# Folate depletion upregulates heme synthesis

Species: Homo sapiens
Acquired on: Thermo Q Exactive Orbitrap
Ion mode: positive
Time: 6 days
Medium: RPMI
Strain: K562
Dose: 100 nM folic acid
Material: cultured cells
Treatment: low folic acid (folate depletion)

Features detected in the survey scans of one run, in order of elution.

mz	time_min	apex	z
221.066	8.46	1.6e5	-
111.044	8.46	1.6e5	-
213.051	8.46	1.5e5	-
322.077	8.46	1.5e5	-
312.092	8.46	1.4e5	-
188.056	8.46	1.4e5	-
325.066	8.46	1.3e5	-
357.093	8.46	1.3e5	-
265.103	8.46	1.3e5	-
319.114	8.46	1.2e5	-
364.088	8.46	1.1e5	-
205.082	8.46	1.1e5	-
444.057	8.49	1.4e6	-
227.055	8.49	1.3e6	-
257.048	8.49	1.1e6	-
298.056	8.49	1.1e6	1
448.051	8.49	1.1e6	-
709.073	8.49	1.0e6	-
238.092	8.49	9.5e5	-
342.044	8.49	9.1e5	-
234.061	8.49	9.0e5	-
119.034	8.49	8.5e5	-
285.047	8.49	8.4e5	-
277.055	8.49	8.4e5	-
223.081	8.49	7.6e5	-
501.055	8.49	7.3e5	-
167.034	8.49	7.3e5	-
391.054	8.49	7.2e5	-
225.040	8.49	6.8e5	-
393.050	8.49	6.8e5	-
316.066	8.49	6.6e5	-
207.098	8.49	6.6e5	-
176.056	8.49	5.8e5	-
283.050	8.49	5.4e5	-
128.034	8.49	5.1e5	-
209.045	8.49	5.1e5	-
719.058	8.49	4.4e5	-
450.048	8.49	4.1e5	-
338.342	8.49	4.0e5	-
169.050	8.49	4.0e5	-
170.045	8.49	3.8e5	-
206.066	8.49	3.5e5	-
187.060	8.49	3.5e5	-
250.056	8.49	3.5e5	-
218.030	8.49	3.4e5	-
137.045	8.49	3.0e5	-
236.077	8.49	2.9e5	-
151.039	8.49	2.8e5	-
259.044	8.49	2.8e5	-
140.034	8.49	2.8e5	-
206.048	8.49	2.7e5	-
144.029	8.49	2.6e5	-
398.093	8.49	2.5e5	-
197.045	8.49	2.5e5	-
153.066	8.49	2.4e5	-
282.082	8.49	2.3e5	-
195.029	8.49	2.3e5	-
123.044	8.49	2.2e5	-
194.045	8.49	2.2e5	-
240.108	8.49	2.1e5	-
139.039	8.49	2.0e5	-
346.124	8.49	1.9e5	-
223.008	8.49	1.7e5	-
284.040	8.49	1.7e5	-
168.029	8.49	1.6e5	-
474.105	8.49	1.6e5	-
224.055	8.49	1.5e5	-
154.050	8.49	1.5e5	-
320.061	8.49	1.5e5	-
241.155	8.49	1.5e5	-
210.040	8.49	1.3e5	-
251.000	8.49	1.3e5	-
116.034	8.49	1.2e5	-
349.088	8.49	1.1e5	-
210.061	8.53	1.5e6	-
336.053	8.53	1.3e6	-
717.061	8.53	9.4e5	-
499.058	8.53	8.9e5	-
179.041	8.53	8.6e5	-
177.044	8.53	8.2e5	-
497.061	8.53	6.3e5	-
442.060	8.53	5.8e5	-
192.050	8.53	5.5e5	-
156.029	8.53	5.1e5	-
336.022	8.53	4.4e5	-
287.045	8.53	4.1e5	-
174.040	8.53	4.0e5	-
503.052	8.53	3.5e5	-
395.048	8.53	3.2e5	-
181.038	8.53	3.1e5	-
389.057	8.53	3.0e5	-
232.045	8.53	2.9e5	-
161.096	8.53	2.9e5	-
495.064	8.53	2.4e5	-
256.082	8.53	2.2e5	-
707.076	8.53	2.1e5	-
344.041	8.53	2.0e5	-
162.040	8.53	1.8e5	-
189.040	8.53	1.4e5	-
260.041	8.53	1.4e5	-
121.029	8.53	1.3e5	-
154.086	8.53	1.1e5	-
162.076	8.57	1.3e6	-
163.060	8.57	1.1e6	-
97.029	8.57	1.1e6	-
233.077	8.57	7.3e5	-
144.066	8.57	6.9e5	-
109.029	8.57	4.7e5	-
357.114	8.57	4.7e5	-
184.024	8.57	2.5e5	-
213.088	8.57	2.2e5	-
294.082	8.57	2.2e5	-
240.142	8.57	2.2e5	-
276.071	8.57	2.1e5	-
202.035	8.57	1.9e5	-
164.034	8.57	1.8e5	-
99.044	8.57	1.6e5	-
80.948	8.57	1.4e5	-
199.024	8.57	1.4e5	-
126.055	8.57	1.3e5	-
271.045	8.57	1.3e5	-
302.071	8.60	1.2e6	-
383.116	8.60	1.1e6	-
216.581	8.60	9.9e5	-
230.066	8.60	8.6e5	-
310.113	8.60	7.7e5	-
341.124	8.60	7.5e5	-
182.045	8.60	6.7e5	-
208.082	8.60	6.7e5	-
145.025	8.60	6.6e5	-
401.215	8.60	6.4e5	-
162.051	8.60	5.9e5	-
218.066	8.60	5.2e5	-
292.103	8.60	4.8e5	-
207.061	8.60	4.7e5	-
257.077	8.60	4.3e5	-
191.103	8.60	4.3e5	-
301.075	8.60	3.7e5	-
268.103	8.60	3.1e5	-
370.151	8.60	3.0e5	-
265.139	8.60	3.0e5	-
185.045	8.60	2.6e5	-
339.140	8.60	2.4e5	-
115.958	8.60	2.1e5	-
273.061	8.60	2.1e5	-
250.092	8.60	1.9e5	-
404.076	8.60	1.9e5	-
272.076	8.60	1.9e5	-
266.087	8.60	1.8e5	-
289.103	8.60	1.7e5	-
304.066	8.60	1.7e5	-
309.094	8.60	1.7e5	-
124.039	8.60	1.6e5	-
663.454	8.60	1.3e5	-
186.076	8.60	1.2e5	-
230.114	8.60	1.1e5	-
229.079	8.64	1.5e6	-
349.118	8.64	1.4e6	1
332.147	8.64	9.6e5	-
244.079	8.64	8.4e5	-
391.102	8.64	6.7e5	-
127.050	8.64	4.7e5	-
386.146	8.64	4.6e5	-
307.026	8.64	4.5e5	1
347.076	8.64	4.4e5	-
194.103	8.64	4.1e5	-
176.092	8.64	4.1e5	-
328.114	8.64	3.9e5	-
268.045	8.64	3.8e5	-
366.133	8.64	3.5e5	-
219.027	8.64	3.3e5	-
275.135	8.64	3.1e5	-
286.103	8.64	2.8e5	-
328.067	8.64	2.7e5	-
261.058	8.64	2.5e5	-
165.087	8.64	2.4e5	-
346.078	8.64	1.4e5	-
237.196	8.64	1.4e5	-
255.097	8.64	1.1e5	-
111.055	8.64	1.1e5	-
179.107	8.64	1.1e5	-
183.113	8.64	9.4e4	-
234.077	8.67	1.2e6	-
375.199	8.67	8.0e5	-
228.050	8.67	5.6e5	-
402.094	8.67	4.9e5	-
112.112	8.67	4.6e5	-
89.107	8.67	3.8e5	-
294.109	8.67	3.6e5	-
84.044	8.67	3.0e5	-
203.223	8.67	2.9e5	-
332.095	8.67	2.6e5	-
106.086	8.67	1.8e5	-
416.225	8.67	1.7e5	-
178.059	8.71	1.2e6	-
119.086	8.71	1.6e5	-
95.061	8.71	1.1e5	-
107.066	8.71	1.1e5	-
125.000	8.74	1.1e6	-
125.076	8.74	8.5e5	-
402.133	8.74	7.2e5	-
157.074	8.74	7.1e5	-
156.084	8.74	3.2e5	-
315.174	8.74	2.4e5	-
133.073	8.74	2.2e5	-
112.087	8.74	1.4e5	-
296.066	8.78	1.1e6	-
666.132	8.78	4.4e5	-
156.070	8.78	3.8e5	-
138.066	8.78	3.2e5	-
101.107	8.78	1.2e5	-
515.213	8.82	1.3e6	-
361.087	8.82	7.0e5	-
283.110	8.82	5.3e5	-
389.179	8.82	4.9e5	-
98.984	8.82	4.9e5	-
262.103	8.82	4.4e5	-
133.063	8.82	3.3e5	-
215.223	8.82	3.2e5	-
166.063	8.82	2.8e5	-
213.016	8.82	2.2e5	-
189.179	8.82	2.1e5	-
132.106	8.82	2.1e5	-
234.998	8.82	2.0e5	-
230.043	8.82	1.8e5	-
258.132	8.85	8.4e5	-
159.077	8.85	7.2e5	-
133.074	8.85	6.3e5	-
768.122	8.85	5.7e5	-
258.136	8.85	5.6e5	-
114.066	8.85	5.4e5	-
258.157	8.85	4.6e5	-
445.163	8.85	4.3e5	-
135.096	8.85	4.3e5	-
132.062	8.89	5.9e5	-
143.045	8.89	5.0e5	-
129.060	8.89	4.7e5	-
386.168	8.89	3.1e5	-
87.064	8.89	1.9e5	-
125.035	8.89	1.8e5	-
129.061	8.92	1.0e6	-
297.069	8.92	5.0e5	-
94.062	8.92	5.0e5	-
129.026	8.92	4.5e5	-
129.074	8.92	2.9e5	-
141.030	8.92	2.5e5	-
97.991	8.92	2.3e5	-
170.129	8.92	2.0e5	-
215.067	8.92	1.9e5	-
232.092	8.92	1.6e5	-
159.014	8.92	1.5e5	-
130.063	8.96	1.3e6	-
340.154	8.96	6.6e5	-
191.066	8.96	4.7e5	-
217.130	8.96	4.4e5	-
347.072	8.96	3.2e5	-
405.209	8.96	2.3e5	-
177.051	8.96	2.1e5	-
200.165	8.96	1.8e5	-
237.196	8.96	1.5e5	-
131.118	8.96	1.4e5	-
127.039	8.96	1.2e5	-
109.101	8.96	1.1e5	-
230.186	9.00	1.2e6	-
129.070	9.00	8.4e5	-
277.103	9.00	6.8e5	-
201.051	9.00	5.1e5	-
155.045	9.00	4.4e5	-
129.073	9.00	4.3e5	-
173.056	9.00	3.3e5	-
222.097	9.00	3.2e5	-
186.106	9.00	3.1e5	-
318.080	9.00	2.5e5	-
142.086	9.00	2.5e5	-
264.108	9.00	2.2e5	-
172.024	9.00	2.2e5	-
278.087	9.00	2.1e5	-
330.073	9.00	1.8e5	-
228.233	9.00	1.6e5	-
504.176	9.00	1.6e5	-
495.076	9.00	1.5e5	-
247.093	9.00	1.4e5	-
420.332	9.00	1.4e5	-
240.142	9.00	1.1e5	-
234.077	9.03	1.3e6	-
307.026	9.03	8.7e5	-
263.074	9.03	7.4e5	-
191.049	9.03	5.5e5	-
358.047	9.03	4.8e5	-
380.082	9.03	4.6e5	-
390.106	9.03	4.6e5	-
386.147	9.03	4.6e5	-
89.107	9.03	3.7e5	-
119.045	9.03	3.6e5	-
213.048	9.03	3.5e5	-
179.049	9.03	3.3e5	-
335.095	9.03	3.0e5	-
259.093	9.03	2.6e5	-
361.077	9.03	2.6e5	-
284.080	9.03	2.4e5	-
261.108	9.03	2.4e5	-
169.025	9.03	2.3e5	-
194.103	9.03	2.2e5	-
283.104	9.03	1.9e5	-
124.025	9.03	1.9e5	-
204.087	9.03	1.8e5	-
244.166	9.03	1.8e5	-
128.035	9.03	1.7e5	-
179.107	9.03	1.6e5	-
166.071	9.03	1.5e5	-
125.071	9.03	1.5e5	-
301.075	9.03	1.3e5	-
338.342	9.03	1.2e5	-
229.046	9.03	1.2e5	-
323.001	9.03	1.2e5	-
370.052	9.03	1.2e5	-
129.139	9.07	1.1e6	-
72.081	9.07	7.1e5	-
184.108	9.07	5.2e5	-
258.061	9.07	4.5e5	-
377.203	9.07	2.4e5	-
162.076	9.07	2.4e5	-
376.128	9.07	2.2e5	-
217.046	9.07	1.9e5	-
226.180	9.07	1.6e5	-
158.045	9.07	1.2e5	-
274.092	9.07	1.0e5	-
159.117	9.07	1.0e5	-
524.059	9.10	9.5e5	-
428.037	9.10	8.7e5	-
305.098	9.10	4.5e5	-
309.048	9.10	3.6e5	-
158.154	9.10	1.4e5	-
169.134	9.10	1.3e5	-
686.098	9.14	9.4e5	-
73.790	9.14	5.6e5	-
178.071	9.14	3.7e5	-
73.789	9.14	3.7e5	-
185.033	9.14	3.4e5	-
81.034	9.14	2.6e5	-
128.082	9.14	2.4e5	-
154.101	9.14	2.3e5	-
384.549	9.14	1.6e5	-
147.069	9.18	9.6e5	-
130.044	9.18	8.9e5	-
152.032	9.18	7.0e5	-
383.093	9.18	5.7e5	-
243.098	9.18	5.6e5	-
147.066	9.18	5.4e5	-
158.165	9.18	4.4e5	-
235.634	9.18	3.9e5	-
457.158	9.18	3.2e5	-
250.093	9.18	1.6e5	-
136.062	9.21	1.4e6	-
85.048	9.21	1.1e6	-
151.048	9.21	1.0e6	-
210.073	9.21	4.3e5	-
85.028	9.21	3.1e5	-
337.097	9.21	2.3e5	-
110.027	9.21	2.1e5	-
331.002	9.21	2.0e5	-
85.052	9.21	1.8e5	-
130.011	9.25	1.0e6	-
147.029	9.25	9.6e5	-
191.041	9.25	8.7e5	-
130.058	9.25	6.2e5	-
315.115	9.25	6.1e5	-
147.086	9.25	5.6e5	-
147.089	9.25	4.8e5	-
112.039	9.25	4.3e5	-
331.093	9.25	2.7e5	-
199.072	9.25	2.4e5	-
337.109	9.25	2.0e5	-
315.128	9.25	2.0e5	-
234.077	9.25	1.2e5	-
147.084	9.28	1.1e6	-
216.063	9.28	3.5e5	-
194.118	9.28	2.4e5	-
440.133	9.28	2.3e5	-
225.054	9.28	2.3e5	-
159.117	9.28	1.3e5	-
130.088	9.32	5.1e5	-
147.123	9.32	5.1e5	-
188.019	9.32	4.0e5	-
348.140	9.32	3.7e5	-
116.071	9.32	2.7e5	-
147.054	9.32	2.2e5	-
342.042	9.32	2.1e5	-
112.051	9.32	1.9e5	-
323.145	9.32	1.7e5	-
155.043	9.36	1.3e6	-
116.034	9.36	1.3e6	-
473.120	9.36	1.1e6	1
292.042	9.36	7.1e5	-
177.025	9.36	3.9e5	-
74.024	9.36	3.1e5	-
308.020	9.36	1.9e5	-
374.083	9.36	1.9e5	-
125.071	9.36	1.8e5	-
201.087	9.36	1.5e5	-
